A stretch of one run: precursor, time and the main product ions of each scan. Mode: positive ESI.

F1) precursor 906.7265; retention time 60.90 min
(183.992 100)  (185.128 3)  (594.497 7)  (620.448 2)  (645.540 1)  (646.584 4)  (723.725 3)  (765.766 13)  (770.701 2)  (824.783 4)  (846.651 2)  (847.747 7)  (888.784 2)

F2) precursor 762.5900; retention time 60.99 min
(184.015 100)  (184.998 24)  (185.996 9)  (378.251 2)  (392.373 1)  (393.351 2)  (394.374 1)  (491.489 1)  (498.438 1)  (577.541 24)  (621.631 28)  (744.668 2)  (745.702 1)

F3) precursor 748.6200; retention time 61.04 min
(184.028 100)  (185.010 7)  (186.034 3)  (266.249 1)  (364.261 43)  (385.269 16)  (390.294 3)  (510.483 2)  (563.611 3)  (605.625 1)  (606.617 2)  (607.579 15)  (705.501 2)  (730.587 8)

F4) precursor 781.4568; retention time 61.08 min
(184.009 1)  (291.264 1)  (293.258 1)  (319.372 2)  (339.972 13)  (389.426 42)  (392.336 1)  (393.352 1)  (407.406 100)  (420.404 1)  (421.455 1)  (424.506 1)  (640.706 1)  (656.806 2)  (657.748 1)  (721.477 2)  (722.598 2)  (762.812 1)  (764.332 28)

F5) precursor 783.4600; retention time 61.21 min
(95.085 2)  (111.116 2)  (127.867 2)  (146.981 14)  (158.110 2)  (163.138 2)  (173.940 2)  (184.073 100)  (185.077 14)  (191.216 2)  (194.946 2)  (199.085 2)  (220.748 2)  (232.287 2)  (234.802 2)  (287.803 2)  (370.851 2)  (447.093 2)  (522.379 2)  (578.525 4)  (599.495 4)  (600.503 9)  (648.471 2)  (677.596 2)

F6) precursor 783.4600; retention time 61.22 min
(183.988 35)  (185.041 4)  (339.988 4)  (340.888 1)  (342.019 4)  (389.355 13)  (390.376 5)  (391.459 9)  (392.308 2)  (393.329 3)  (394.319 2)  (407.470 24)  (408.441 16)  (409.402 22)  (459.266 2)  (496.476 1)  (510.469 1)  (524.529 1)  (577.524 2)  (599.550 16)  (600.515 18)  (602.632 2)  (603.636 3)  (621.638 2)  (627.780 1)  (628.624 3)  (629.625 3)  (642.640 8)  (658.699 2)  (723.491 88)  (724.507 100)  (725.581 3)  (739.683 2)  (740.605 2)  (765.597 4)  (766.398 14)

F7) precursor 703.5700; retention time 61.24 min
(184.028 100)  (184.867 4)  (339.298 4)  (340.277 5)  (364.250 17)  (365.257 16)  (685.631 25)

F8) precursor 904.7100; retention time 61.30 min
(184.004 77)  (184.852 2)  (287.048 2)  (309.346 1)  (547.681 1)  (552.450 1)  (576.850 1)  (579.944 1)  (592.589 1)  (594.646 3)  (603.687 5)  (604.693 4)  (605.594 7)  (620.349 1)  (631.502 1)  (633.548 2)  (721.696 5)  (763.731 9)  (768.664 6)  (773.623 2)  (787.856 2)  (802.892 2)  (822.647 2)  (836.767 1)  (844.863 12)  (845.700 100)  (846.571 2)  (861.773 1)  (886.672 4)  (887.781 12)

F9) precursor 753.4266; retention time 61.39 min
(265.289 1)  (339.983 17)  (361.340 39)  (362.262 10)  (364.354 7)  (365.268 5)  (379.357 100)  (389.348 3)  (390.363 4)  (391.310 1)  (392.297 39)  (393.281 32)  (393.967 2)  (612.580 7)  (628.696 2)  (629.687 1)  (641.608 1)  (693.558 1)  (696.695 2)  (697.596 9)  (709.537 4)  (710.603 3)  (734.745 4)  (735.721 18)  (736.430 32)

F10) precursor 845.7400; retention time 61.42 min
(184.022 100)  (184.997 21)  (186.001 6)  (459.298 1)  (507.326 2)  (585.645 1)  (660.637 7)  (682.819 1)  (683.729 3)  (690.741 2)  (704.671 4)  (719.559 2)  (720.639 2)  (721.690 2)  (785.687 1)  (786.571 3)  (826.760 14)  (827.742 25)  (828.477 2)

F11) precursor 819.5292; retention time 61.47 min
(184.002 80)  (184.992 13)  (186.058 2)  (305.325 1)  (319.329 1)  (321.946 13)  (333.398 1)  (347.320 1)  (349.379 1)  (361.321 1)  (363.241 1)  (375.348 1)  (445.450 56)  (463.427 100)  (464.095 4)  (480.543 2)  (634.641 6)  (673.695 5)  (677.725 3)  (678.749 6)  (695.636 7)  (759.633 3)  (760.679 2)  (800.693 8)  (801.928 8)  (802.543 8)

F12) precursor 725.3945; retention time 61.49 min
(251.286 1)  (253.999 5)  (255.001 2)  (265.291 1)  (266.326 3)  (333.329 24)  (339.985 19)  (351.333 100)  (361.263 19)  (362.251 21)  (364.248 70)  (365.240 59)  (386.145 1)  (426.377 1)  (454.470 2)  (480.559 1)  (542.561 2)  (584.593 2)  (599.535 1)  (600.567 2)  (601.595 4)  (627.628 8)  (666.526 41)  (669.556 3)  (681.501 3)  (682.532 4)  (706.828 6)  (707.794 45)  (708.463 37)  (717.026 1)

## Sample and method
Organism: Homo sapiens
MS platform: LTQ Orbitrap Velos
Preparation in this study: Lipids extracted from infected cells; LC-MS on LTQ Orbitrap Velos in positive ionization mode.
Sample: treatment: icSARS-CoV infection; method: lipidomics, positive ionization, LTQ Orbitrap Velos; time: 60 h post-infection; dose: MOI 5; material: cells; strain: 2B4
Study: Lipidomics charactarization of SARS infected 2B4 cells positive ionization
